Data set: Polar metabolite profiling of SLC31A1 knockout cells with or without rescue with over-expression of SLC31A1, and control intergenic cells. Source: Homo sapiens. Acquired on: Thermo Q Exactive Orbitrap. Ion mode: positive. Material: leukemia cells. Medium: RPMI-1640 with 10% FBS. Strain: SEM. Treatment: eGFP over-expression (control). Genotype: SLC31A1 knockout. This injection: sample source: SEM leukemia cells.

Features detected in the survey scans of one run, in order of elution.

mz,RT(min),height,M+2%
188.024,0.09,6.1e5,-
101.107,0.09,4.6e5,-
179.129,0.09,4.0e5,-
206.140,0.09,3.7e5,-
113.082,0.14,8.8e5,-
233.915,0.19,1.7e6,-
235.913,0.19,1.6e6,-
237.911,0.21,3.6e5,-
103.955,0.24,6.8e5,-
105.954,0.29,2.7e5,-
147.984,0.34,5.8e5,-
145.979,0.34,2.3e5,-
243.030,0.34,2.0e5,-
194.140,0.39,2.1e5,-
188.024,0.46,7.5e5,-
186.009,0.46,1.8e5,-
194.117,0.51,4.4e5,-
104.090,0.56,2.6e5,-
86.084,0.61,7.5e5,-
76.039,0.61,3.9e5,-
153.113,0.71,2.0e6,-
128.118,0.71,1.7e6,-
144.077,0.71,1.3e6,-
141.077,0.71,1.2e6,-
89.071,0.71,1.0e6,-
100.050,0.71,8.4e5,-
185.103,0.71,5.3e5,-
100.087,0.71,4.7e5,-
127.061,0.71,4.7e5,-
182.104,0.71,4.6e5,-
118.061,0.71,4.3e5,-
169.072,0.71,4.3e5,-
154.061,0.71,3.4e5,-
160.072,0.71,3.1e5,-
157.072,0.71,3.0e5,-
86.071,0.71,2.9e5,-
89.034,0.71,2.9e5,-
101.034,0.71,2.9e5,-
225.098,0.71,2.7e5,-
132.077,0.71,2.6e5,-
201.098,0.71,2.6e5,-
188.103,0.71,2.1e5,-
147.076,0.71,2.1e5,-
184.072,0.71,2.1e5,-
100.039,0.71,1.9e5,-
212.103,0.71,1.9e5,-
193.072,0.71,1.8e5,-
266.125,0.71,1.7e5,-
169.145,0.74,2.0e5,-
194.118,0.76,4.9e5,-
211.082,0.76,2.4e5,-
240.109,0.76,1.8e5,-
119.081,0.98,2.6e6,-
96.056,1.01,2.0e5,-
113.084,1.01,1.8e5,-
194.117,1.06,5.0e5,-
199.217,1.06,3.0e5,-
239.114,1.14,2.2e5,-
166.072,1.14,1.9e5,-
240.109,1.14,1.9e5,-
211.180,1.20,7.1e5,-
274.910,1.23,1.7e5,-
119.081,1.25,2.5e6,-
86.079,1.25,8.5e5,-
183.088,1.31,7.7e5,-
171.088,1.31,4.6e5,-
91.050,1.31,3.0e5,-
159.076,1.31,2.5e5,-
201.098,1.31,2.1e5,-
100.039,1.31,2.0e5,-
196.083,1.31,1.8e5,-
117.066,1.33,1.2e6,-
89.071,1.33,7.6e5,-
75.055,1.33,5.8e5,-
186.087,1.33,3.4e5,-
160.072,1.33,2.3e5,-
211.082,1.33,1.9e5,-
188.103,1.33,1.8e5,-
128.118,1.50,2.5e6,-
87.092,1.50,2.4e6,-
119.081,1.50,2.3e6,-
113.107,1.50,7.1e5,-
86.084,1.50,5.3e5,-
208.119,1.52,1.3e6,-
217.119,1.52,1.2e6,-
184.072,1.52,7.2e5,-
211.119,1.52,6.6e5,-
99.066,1.52,5.9e5,-
247.130,1.52,5.7e5,-
235.130,1.52,3.9e5,-
84.507,1.55,2.3e6,-
884.544,1.55,1.4e6,67
909.547,1.55,4.7e5,-
214.091,1.55,4.5e5,-
902.575,1.58,2.0e6,-
625.519,1.58,1.7e6,-
385.273,1.58,1.5e6,-
577.519,1.58,1.3e6,-
918.371,1.58,1.2e6,-
865.648,1.58,7.6e5,-
104.107,1.58,6.9e5,-
653.549,1.58,5.3e5,-
887.564,1.60,2.7e6,-
754.537,1.60,2.5e6,-
788.542,1.60,1.9e6,-
90.066,1.60,1.9e6,-
880.587,1.60,1.8e6,-
776.555,1.60,1.6e6,-
762.530,1.60,1.4e6,-
812.543,1.60,1.3e6,-
357.214,1.60,1.2e6,-
814.559,1.60,1.1e6,-
654.332,1.60,1.1e6,-
436.342,1.60,8.6e5,-
869.373,1.60,8.6e5,-
702.213,1.60,8.0e5,-
864.575,1.60,5.4e5,-
930.605,1.60,5.1e5,-
764.522,1.63,2.5e6,-
725.530,1.63,2.5e6,-
89.842,1.63,2.4e6,-
748.524,1.63,2.1e6,-
820.583,1.63,2.0e6,-
663.453,1.63,1.9e6,-
680.480,1.63,1.9e6,-
778.537,1.63,1.9e6,-
822.598,1.63,1.9e6,-
824.615,1.63,1.9e6,-
882.602,1.63,1.7e6,-
89.618,1.63,1.5e6,-
87.175,1.63,1.4e6,-
92.733,1.63,1.3e6,-
798.634,1.63,1.3e6,-
712.527,1.63,1.3e6,-
738.543,1.63,1.3e6,-
89.954,1.63,1.3e6,-
786.525,1.63,1.3e6,-
852.554,1.63,1.2e6,-
721.592,1.63,1.2e6,-
84.396,1.63,1.2e6,-
92.509,1.63,1.2e6,-
760.526,1.63,1.2e6,-
610.184,1.63,1.1e6,-
90.178,1.63,1.1e6,-
901.345,1.63,9.8e5,-
89.617,1.63,9.0e5,-
81.618,1.63,8.5e5,-
84.732,1.63,8.3e5,-
843.666,1.63,8.0e5,-
89.730,1.63,7.5e5,-
709.547,1.63,7.3e5,-
190.050,1.63,7.1e5,-
92.844,1.63,7.1e5,-
736.525,1.63,6.9e5,-
87.063,1.63,6.8e5,-
90.290,1.63,6.7e5,-
92.620,1.63,6.6e5,-
738.507,1.63,6.4e5,-
826.594,1.63,5.4e5,-
774.541,1.63,5.0e5,-
89.728,1.63,4.6e5,-
770.604,1.66,2.6e6,-
760.512,1.66,2.2e6,-
764.559,1.66,2.0e6,-
716.523,1.66,1.7e6,-
700.572,1.66,1.5e6,-
605.550,1.66,1.5e6,-
684.203,1.66,1.2e6,-
878.570,1.66,1.2e6,-
781.593,1.66,9.4e5,-
685.203,1.66,9.0e5,-
732.486,1.66,8.6e5,-
87.621,1.66,7.9e5,-
828.552,1.66,7.1e5,-
866.661,1.66,6.4e5,-
758.224,1.66,5.8e5,-
92.843,1.66,5.6e5,-
458.321,1.66,5.5e5,-
85.394,1.66,4.9e5,-
85.841,1.66,4.5e5,-
86.726,1.66,4.5e5,-
820.620,1.68,2.6e6,-
678.507,1.68,2.5e6,-
279.159,1.68,1.3e6,-
98.984,1.68,1.1e6,-
818.569,1.68,1.0e6,-
714.542,1.68,9.1e5,-
92.731,1.68,7.1e5,-
703.511,1.68,6.6e5,-
628.194,1.68,6.1e5,-
512.415,1.68,5.6e5,-
668.465,1.68,5.6e5,-
86.066,1.68,5.2e5,-
92.619,1.68,4.9e5,-
664.528,1.71,2.4e6,-
502.374,1.71,1.8e6,-
89.840,1.71,1.6e6,-
664.456,1.71,1.5e6,-
864.645,1.71,1.2e6,-
779.541,1.71,1.1e6,-
